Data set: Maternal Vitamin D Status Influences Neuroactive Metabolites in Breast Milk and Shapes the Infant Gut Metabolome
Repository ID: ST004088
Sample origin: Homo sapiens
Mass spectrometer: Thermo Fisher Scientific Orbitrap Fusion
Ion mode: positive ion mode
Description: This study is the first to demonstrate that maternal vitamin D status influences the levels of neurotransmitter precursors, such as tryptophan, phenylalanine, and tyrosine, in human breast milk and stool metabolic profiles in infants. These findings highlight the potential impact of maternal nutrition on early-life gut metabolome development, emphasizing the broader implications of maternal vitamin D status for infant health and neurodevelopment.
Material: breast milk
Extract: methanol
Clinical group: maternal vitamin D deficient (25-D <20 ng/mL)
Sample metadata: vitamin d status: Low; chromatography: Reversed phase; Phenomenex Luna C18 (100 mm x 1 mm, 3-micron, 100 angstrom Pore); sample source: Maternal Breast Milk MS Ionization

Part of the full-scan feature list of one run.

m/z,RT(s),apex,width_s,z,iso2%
372.1006,169,1.5e4,54,-,-
223.1158,169,1.3e4,188,-,-
405.3211,170,7.4e4,162,-,-
403.3418,170,6.9e4,198,1,-
288.9664,170,2.6e4,27,-,-
181.0689,170,2.3e4,270,-,-
371.2917,170,1.8e4,2,-,-
451.2905,170,1.4e4,37,-,-
278.1831,170,1.2e4,59,-,-
171.0652,170,1.6e4,374,-,-
454.6194,171,1.9e4,11,-,-
237.1336,171,1.4e4,265,-,-
194.0812,171,1.2e4,432,-,-
277.1798,171,5.1e4,242,-,-
456.1705,171,2.5e4,9,-,-
169.0522,171,1.4e4,20,-,-
149.0961,171,1.2e4,410,-,-
371.2984,172,6.7e4,7,-,-
118.9426,172,5.3e4,246,-,-
164.9481,172,3.5e4,231,-,-
366.1396,172,2.8e4,11,-,-
203.1067,172,2.6e4,235,-,-
537.1966,172,1.9e4,27,2,-
529.1993,172,1.6e4,11,-,-
136.9532,173,4.5e4,240,-,-
269.2838,173,1.9e4,59,-,-
434.3004,173,1.2e4,5,-,-
371.2999,173,7.6e4,4,-,-
610.2249,173,7.4e4,11,2,-
335.5674,173,2.0e4,10,-,-
257.2475,173,1.6e4,63,-,-
373.0981,173,1.4e4,135,-,-
507.6438,173,1.3e4,20,-,-
135.1169,173,1.3e4,347,-,-
166.0724,174,6.5e4,5,-,-
611.2280,174,1.9e4,9,-,-
371.2285,174,1.5e4,9,-,-
615.1532,174,4.4e4,9,-,-
345.5731,174,3.8e4,14,2,-
146.9375,174,1.6e4,27,-,-
371.3580,174,1.5e4,4,-,-
456.6723,174,1.2e4,7,-,-
371.3366,175,3.9e4,8,-,-
516.6310,175,2.2e4,13,-,-
123.0553,176,9.6e4,6,-,-
133.0496,176,1.4e4,189,-,-
274.0920,176,5.7e4,13,1,-
515.6299,176,4.6e4,16,2,-
346.5707,176,1.8e4,11,-,-
616.2070,177,2.2e4,19,-,-
151.0241,177,1.6e4,277,-,-
135.0805,177,1.3e4,341,-,-
616.1563,177,1.2e4,8,-,-
371.3628,177,1.7e4,6,-,-
526.6340,177,1.6e4,11,-,-
299.0616,177,1.5e4,321,-,-
447.1165,177,1.2e4,131,-,-
434.3009,177,1.1e4,8,-,-
372.3031,178,2.0e4,15,-,-
171.0140,178,1.5e4,333,-,-
527.1376,178,4.3e4,11,1,-
336.5866,178,2.4e4,19,-,-
500.1784,179,1.7e4,9,-,-
527.6390,180,2.0e4,10,-,-
169.0522,180,1.4e4,14,-,-
372.3037,181,2.1e4,13,-,-
170.0390,182,1.7e4,9,-,-
511.1510,182,3.5e4,9,-,-
185.0305,183,2.2e4,10,-,-
444.0509,183,1.8e4,52,-,-
369.3188,183,1.3e4,5,-,-
211.5521,185,1.9e4,39,-,-
218.1387,186,2.3e4,18,-,-
542.6424,186,1.3e4,35,-,-
371.3530,187,1.4e4,12,-,-
371.2304,187,1.3e4,17,-,-
314.1467,187,1.7e4,448,-,-
210.5330,187,3.5e4,39,-,-
149.0597,188,1.7e4,197,-,-
371.3609,188,1.6e4,4,-,-
369.0856,188,1.4e4,33,2,-
191.0389,188,2.6e4,53,-,-
533.1543,188,1.5e4,36,2,-
372.0810,189,2.9e4,21,-,-
362.5992,189,1.2e4,38,-,-
432.1707,189,4.5e4,102,-,-
541.6420,189,2.2e4,30,-,-
371.2637,189,1.8e4,9,-,-
614.1686,190,1.5e4,23,-,-
219.5383,190,1.2e4,32,-,-
543.1386,190,1.1e4,13,-,-
371.2966,191,3.6e4,5,-,-
200.0442,192,1.9e4,47,-,-
199.0251,193,1.8e4,34,-,-
524.1966,193,4.4e4,15,-,-
362.0972,193,3.4e4,54,-,-
190.0198,193,2.0e4,32,-,-
200.0253,193,1.9e4,26,-,-
372.3006,193,1.4e4,11,-,-
371.3559,193,1.1e4,7,-,-
487.0374,194,1.3e4,46,-,-
123.0441,194,2.2e4,243,-,-
443.1116,195,1.7e4,32,-,-
136.0757,195,3.5e4,30,-,-
165.0546,195,2.9e4,16,-,-
150.0444,195,1.8e4,289,-,-
371.3673,195,1.7e4,24,-,-
169.0522,195,1.4e4,10,-,-
371.2828,195,1.4e4,7,-,-
172.0968,195,1.2e4,268,-,-
220.5385,195,3.2e4,48,-,-
181.1587,195,1.3e4,226,-,-
541.1403,196,4.3e4,33,-,-
192.9794,196,1.4e4,52,-,-
183.0845,196,1.2e4,18,-,-
371.3004,196,8.9e4,6,1,-
147.0441,198,1.1e4,36,-,-
259.1036,199,2.5e4,12,-,-
434.3008,200,1.2e4,6,-,-
369.3192,201,1.4e4,14,-,-
371.3495,203,1.7e4,8,-,-
371.2848,203,1.2e4,6,-,-
221.5362,203,1.4e4,46,-,-
542.1410,204,2.9e4,34,-,-
371.3005,204,8.0e4,3,-,-
371.3449,206,1.9e4,20,-,-
371.3510,206,1.5e4,22,-,-
225.1849,206,1.1e4,380,-,-
133.1053,207,1.2e4,27,-,-
371.2907,207,2.1e4,9,-,-
371.2998,208,7.3e4,4,-,-
474.2175,208,3.0e4,17,-,-
169.0519,208,1.1e4,11,-,-
434.3008,209,1.2e4,10,-,-
406.3244,210,1.1e4,26,-,-
635.2380,210,1.2e4,52,-,-
371.3009,211,7.6e4,4,-,-
167.0703,212,1.5e4,335,-,-
544.0711,213,1.2e4,27,-,-
404.3453,213,1.4e4,16,-,-
151.0417,214,1.3e4,318,-,-
371.3656,215,2.0e4,4,-,-
219.9665,216,1.9e4,31,-,-
289.9804,216,1.2e4,33,-,-
175.0237,217,2.1e4,28,-,-
588.0608,217,3.2e4,27,-,-
147.0288,217,1.9e4,22,-,-
332.5617,217,2.1e4,18,-,-
437.9722,217,1.6e4,22,-,-
371.2275,217,1.5e4,39,-,-
193.0343,218,1.4e4,25,-,-
434.3007,218,1.4e4,8,-,-
131.0703,218,1.3e4,401,-,-
404.3451,220,1.3e4,15,-,-
287.0523,220,1.2e4,24,-,-
589.0680,221,2.7e4,39,-,-
201.9559,221,1.4e4,29,-,-
369.3190,221,1.3e4,5,-,-
371.2862,222,1.5e4,3,-,-
139.0026,222,1.4e4,24,-,-
242.9824,222,2.4e4,31,-,-
201.1122,222,1.3e4,217,-,-
371.4012,223,1.3e4,10,-,-
129.0183,223,3.1e4,26,-,-
287.9800,223,2.1e4,32,-,-
210.0608,223,1.9e4,34,-,-
215.0162,223,1.2e4,24,-,-
371.3531,225,1.2e4,7,-,-
219.1230,225,1.1e4,241,-,-
159.1016,225,1.3e4,365,-,-
200.1281,226,1.2e4,331,-,-
153.0546,227,1.6e4,219,-,-
434.2998,230,1.6e4,6,-,-
169.0522,231,1.1e4,13,-,-
434.3005,233,1.4e4,5,-,-
371.3506,234,1.4e4,5,-,-
371.4010,234,1.4e4,11,-,-
197.0809,234,1.1e4,395,-,-
404.3452,234,1.4e4,11,-,-
325.0431,235,2.1e4,20,-,-
169.0513,235,1.1e4,6,-,-
371.2928,236,2.5e4,15,-,-
239.1129,236,1.5e4,310,-,-
371.3445,237,1.9e4,4,-,-
124.0394,237,1.5e4,492,-,-
185.0809,239,1.7e4,386,-,-
169.0520,239,1.3e4,5,-,-
587.1920,240,1.7e4,17,-,-
369.3192,240,1.6e4,19,-,-
113.0346,241,4.7e4,22,-,-
371.3605,241,1.5e4,4,-,-
167.1431,241,1.4e4,392,-,-
201.1485,241,1.2e4,271,-,-
245.0768,241,3.1e4,18,-,-
173.0808,242,1.9e4,435,-,-
371.3674,243,2.2e4,14,-,-
371.2285,243,1.4e4,13,-,-
371.3479,244,1.7e4,20,-,-
404.3449,245,1.5e4,2,-,-
371.3006,245,8.1e4,4,-,-
169.0521,245,1.3e4,15,-,-
434.3008,245,1.2e4,7,-,-
371.4004,246,1.3e4,21,-,-
219.0474,247,1.3e4,277,-,-
225.0429,248,1.2e4,247,-,-
371.3632,250,1.8e4,5,-,-
404.3453,250,1.5e4,38,-,-
371.2960,252,3.6e4,4,-,-
635.2379,252,1.3e4,28,-,-
371.3003,252,9.5e4,3,-,-
371.3670,252,2.3e4,6,-,-
520.1384,253,1.5e4,289,-,-
372.3038,254,2.6e4,18,-,-
330.0084,254,1.4e4,382,-,-
371.2889,256,2.1e4,6,-,-
257.1002,256,1.4e4,254,-,-
434.3003,256,1.5e4,8,-,-
169.0521,256,1.2e4,4,-,-
371.3607,257,1.3e4,4,-,-
308.2112,258,3.3e4,373,-,-
434.3003,259,1.1e4,9,-,-
371.3638,259,2.0e4,2,-,-
214.1074,260,1.3e4,397,-,-
371.2284,261,1.5e4,14,-,-
433.0190,261,1.6e4,120,-,-
371.3405,262,2.4e4,7,-,-
371.3649,262,2.1e4,4,-,-
225.1121,263,1.5e4,255,-,-
406.3246,263,1.2e4,46,-,-
169.0518,264,1.2e4,13,-,-
191.0389,267,1.1e4,21,-,-
371.2998,268,7.8e4,4,-,-
371.2847,268,1.4e4,5,-,-
371.2634,268,2.3e4,9,-,-
369.3189,268,1.5e4,7,-,-
371.2801,268,1.4e4,7,-,-
169.0512,270,1.2e4,15,-,-
371.4019,270,1.4e4,12,-,-
371.2254,271,1.2e4,6,-,-
291.1981,273,1.6e4,211,-,-
371.3365,274,4.1e4,8,-,-
229.1434,274,1.5e4,358,-,-
646.7281,278,5.3e4,19,-,-
636.7201,278,1.8e4,23,2,-
169.0515,278,1.3e4,21,-,-
371.2929,280,2.9e4,6,-,-
292.1026,280,1.6e4,18,-,-
434.3002,282,1.2e4,8,-,-
135.9454,283,2.9e4,318,-,-
241.1070,283,1.2e4,356,-,-
647.2295,283,1.7e4,22,-,-
406.3245,283,1.2e4,12,-,-
371.3692,285,1.8e4,7,-,-
371.2660,285,1.8e4,7,-,-
221.0921,285,1.5e4,18,-,-
113.0962,287,1.1e4,341,-,-
371.2619,287,1.7e4,7,-,-
372.3035,288,2.0e4,16,-,-
371.2967,288,4.8e4,9,-,-
371.3658,290,1.9e4,5,-,-
404.3453,291,1.3e4,42,-,-
253.2162,293,1.2e4,396,-,-
371.4021,294,1.5e4,38,-,-
371.3494,294,1.2e4,14,-,-
371.3006,294,8.8e4,10,1,-
230.1387,295,1.2e4,404,-,-
217.1071,297,2.7e4,451,-,-
372.3034,297,1.8e4,2,-,-
434.3006,297,1.2e4,14,-,-
145.9544,299,1.2e4,246,-,-
371.3006,303,8.8e4,8,-,-
351.2377,304,1.4e4,162,-,-
153.9559,304,1.2e4,209,-,-
371.2823,305,1.6e4,15,-,-
372.3034,306,2.2e4,16,-,-
175.0965,306,1.4e4,370,-,-
239.1641,306,1.2e4,402,-,-
369.3192,306,1.2e4,4,-,-
371.3007,309,9.3e4,9,-,-
169.0523,309,1.5e4,38,-,-
371.2293,310,1.2e4,9,-,-
434.3007,310,1.2e4,4,-,-
371.2919,311,1.8e4,8,-,-
281.1747,311,1.2e4,381,-,-
434.3005,312,1.2e4,5,-,-
372.3037,314,2.1e4,5,-,-
189.1122,315,1.2e4,332,-,-
371.3007,316,9.9e4,9,-,-
371.3034,317,4.8e4,4,-,-
434.8818,318,1.7e4,363,-,-
371.3482,321,1.5e4,6,-,-
434.3006,321,1.3e4,14,-,-
255.1954,321,1.3e4,72,-,-
253.1798,322,1.5e4,361,-,-
284.2665,322,1.4e4,250,-,-
163.1482,322,1.1e4,239,-,-
371.3005,323,9.2e4,5,1,-
371.3660,324,2.3e4,17,-,-
369.3188,326,1.4e4,5,-,-
371.3624,326,2.2e4,2,-,-
169.0521,327,1.4e4,10,-,-
371.3010,329,8.5e4,11,-,-
403.2322,330,1.5e4,177,-,-
371.3444,330,1.5e4,4,-,-
402.2974,332,1.5e4,230,-,-
404.3453,332,1.2e4,21,-,-
371.3008,332,9.4e4,4,1,-
371.2824,333,1.4e4,18,-,-
211.0965,334,1.4e4,291,-,-
215.1278,334,1.1e4,410,-,-
371.2637,336,2.1e4,31,-,-
371.2965,337,3.9e4,11,-,-
371.3657,337,2.3e4,11,-,-
161.9696,337,3.8e4,313,-,-
169.0522,337,1.3e4,13,-,-
371.3036,338,7.2e4,5,-,-
163.9403,338,5.2e4,332,-,-
371.2280,338,1.7e4,37,-,-
371.4003,338,1.5e4,21,-,-
372.3039,344,2.5e4,26,-,-
163.9650,344,1.7e4,272,-,-
185.1172,345,2.2e4,538,-,-
371.3463,346,1.9e4,6,-,-
200.0918,347,1.2e4,398,-,-
371.3555,348,1.1e4,8,-,-
371.2961,350,3.5e4,6,-,-
153.0659,350,3.7e4,18,-,-
181.9508,350,1.7e4,232,-,-
169.0517,352,1.2e4,12,-,-
371.3005,353,9.1e4,12,-,-
156.1019,354,1.3e4,425,-,-
139.9633,354,1.8e4,304,-,-
404.3454,354,1.2e4,12,-,-
371.2291,356,1.5e4,35,-,-
371.4019,357,1.3e4,13,-,-
371.3563,358,1.2e4,4,-,-
371.2831,358,1.1e4,4,-,-
371.3661,359,2.2e4,10,-,-
371.3007,359,7.9e4,5,-,-
371.3481,362,1.6e4,7,-,-
371.2929,363,3.1e4,6,-,-
156.1383,363,1.3e4,5,-,-
169.0522,364,1.4e4,13,-,-
371.3521,364,1.4e4,10,-,-
269.2111,366,1.4e4,435,-,-
371.3578,370,1.1e4,13,-,-
427.3609,371,2.0e4,282,-,-
371.3647,371,2.4e4,22,-,-
434.3008,371,1.2e4,23,-,-
183.1744,371,1.1e4,285,-,-
371.3007,372,8.4e4,10,-,-
371.3491,373,1.4e4,17,-,-
169.0519,375,1.3e4,4,-,-
159.9692,375,9.6e4,387,-,-
371.4022,376,1.5e4,16,-,-
371.2632,378,2.3e4,5,-,-
371.3436,378,2.3e4,9,-,-
371.3702,378,1.2e4,4,-,-
372.3037,378,2.4e4,16,-,-
608.0877,379,1.4e4,57,-,-
371.3008,381,8.7e4,8,-,-
140.9617,381,1.4e4,181,-,-
269.1747,383,1.2e4,111,-,-
169.0521,384,1.1e4,17,-,-
143.9590,385,2.8e4,226,-,-
116.9719,385,4.5e4,340,-,-
371.2281,385,1.4e4,11,-,-
371.3504,385,1.4e4,20,-,-
328.0114,387,1.5e4,211,-,-
371.2840,387,1.5e4,10,-,-
371.2910,388,1.8e4,6,-,-
404.3453,388,1.2e4,47,-,-
371.3005,389,8.9e4,6,-,-
371.3772,389,1.2e4,6,-,-
371.2664,390,2.0e4,12,-,-
371.3006,392,9.9e4,18,-,-
371.2280,392,1.6e4,9,-,-
371.4011,393,1.4e4,23,-,-
140.9957,395,2.1e4,224,-,-
195.1016,397,1.8e4,417,-,-
118.9674,398,1.9e4,270,-,-
267.1590,398,1.2e4,366,-,-
460.3627,400,2.0e4,351,-,-
187.1329,401,1.3e4,339,-,-
269.1383,401,1.2e4,172,-,-
120.0808,403,7.6e4,17,1,-
167.0896,403,2.1e4,16,-,-
369.3190,406,1.2e4,2,-,-
371.3403,406,2.3e4,5,-,-
182.0673,408,1.3e4,14,-,-
371.3676,410,2.2e4,11,-,-
233.1576,410,1.4e4,18,-,-
371.3004,411,9.6e4,6,-,-
371.2836,412,1.4e4,7,-,-
369.3189,412,1.3e4,6,-,-
232.1543,413,9.8e4,23,-,-
371.3006,414,9.2e4,5,1,-
371.2867,415,1.3e4,8,-,-
371.2651,418,1.9e4,12,-,-
371.3613,418,1.2e4,9,-,-
